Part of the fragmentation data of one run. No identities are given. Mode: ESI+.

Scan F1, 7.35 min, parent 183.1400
56.9440 5
90.9474 5
96.9396 9
97.9698 100
98.9729 6
113.9651 69
114.9500 7
115.9802 20
116.9730 55
117.9456 5
117.9802 17
118.9440 31
120.9609 4
126.9672 10
131.9761 33
132.9608 5
136.9555 17
137.9647 5
141.9587 8
154.9709 5
155.9733 8
180.0824 14

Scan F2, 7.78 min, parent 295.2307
81.0705 7
93.0703 10
95.0877 13
109.0668 12
109.0996 7
113.9674 6
115.9650 15
117.9614 6
121.1034 15
123.0817 26
133.9762 9
135.0840 7
139.1127 12
147.1188 7
151.1145 100
152.1183 14
208.8896 8
226.8958 6
265.1831 18
277.2206 40
293.2164 10
295.2315 48

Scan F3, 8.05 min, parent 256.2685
115.9674 8
117.9602 5
190.8769 13
206.8926 7
208.8900 12
226.8988 11
256.2688 100

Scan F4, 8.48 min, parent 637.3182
147.1206 9
239.0548 4
295.1176 3
337.0320 27
393.0950 39
394.0975 6
469.1276 5
525.1911 31
526.1950 9
581.2540 100
582.2576 36
583.2611 7
637.3179 36

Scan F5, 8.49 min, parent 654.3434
133.0889 4
147.1204 4
309.2875 23
310.2881 5
311.3020 4
337.0337 10
393.0929 19
394.0973 3
469.1299 4
525.1925 20
526.1979 8
581.2538 100
582.2593 35
583.2630 8
637.2438 3
637.3192 89
638.3217 37
639.3229 8

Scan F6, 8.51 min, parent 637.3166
147.1195 11
239.0503 5
295.1193 4
309.2886 6
337.0315 28
338.0279 3
393.0941 51
394.0981 12
469.1274 7
525.1913 38
526.1935 11
581.2555 100
582.2560 42
583.2593 6
634.4025 7
634.9082 4
635.4077 4
637.3184 30

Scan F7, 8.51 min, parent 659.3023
133.0894 5
583.2625 10
639.3323 6
656.4203 14
656.9289 6
657.3785 13
657.4679 100
659.3008 65

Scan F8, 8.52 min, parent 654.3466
89.0613 9
133.0912 5
283.2650 5
309.2863 100
310.2901 24
311.2983 10
337.0326 3
393.0908 4
525.1886 10
581.2554 26
582.2564 12
637.3171 29
638.3206 13
639.3281 4
651.4170 4
652.5142 3

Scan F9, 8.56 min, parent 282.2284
90.9505 9
113.9657 14
134.0995 94
135.1037 10
190.8765 23
200.8734 17
206.8736 9
208.8892 64
209.8868 10
210.1333 29
210.8983 7
211.1402 12
213.8965 8
218.8721 9
224.8960 7
226.8985 49
227.9027 7
231.9054 19
236.8842 33
237.8818 7
249.9210 7
282.2277 100

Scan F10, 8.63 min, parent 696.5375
89.0618 6
133.0883 9
309.2861 100
310.2904 23
311.2967 5

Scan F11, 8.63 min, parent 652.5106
133.0897 6
309.2865 100
310.1680 4
310.2905 24
311.1735 8
311.2966 5
329.1868 13
330.1888 4
347.1945 16
348.2005 3
365.2065 6

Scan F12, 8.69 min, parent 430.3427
81.0702 4
95.0892 3
103.0567 4
109.1040 5
120.0837 100
121.0872 12
131.0521 6
149.0616 5
166.0908 69
167.0943 5
184.0776 3
256.0089 3
309.2861 7
427.3196 5

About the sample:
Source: Leptospira
Mass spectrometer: maXis
Preparation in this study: Leptospira cultures in EMJH or MM extracted from different culture volumes; C18 reversed-phase UHPLC, Bruker maXis Impact, positive-mode LC-MS/MS.
Medium: minimal medium (MM)
Method: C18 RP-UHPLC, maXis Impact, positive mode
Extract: 20 mL culture volume extracted
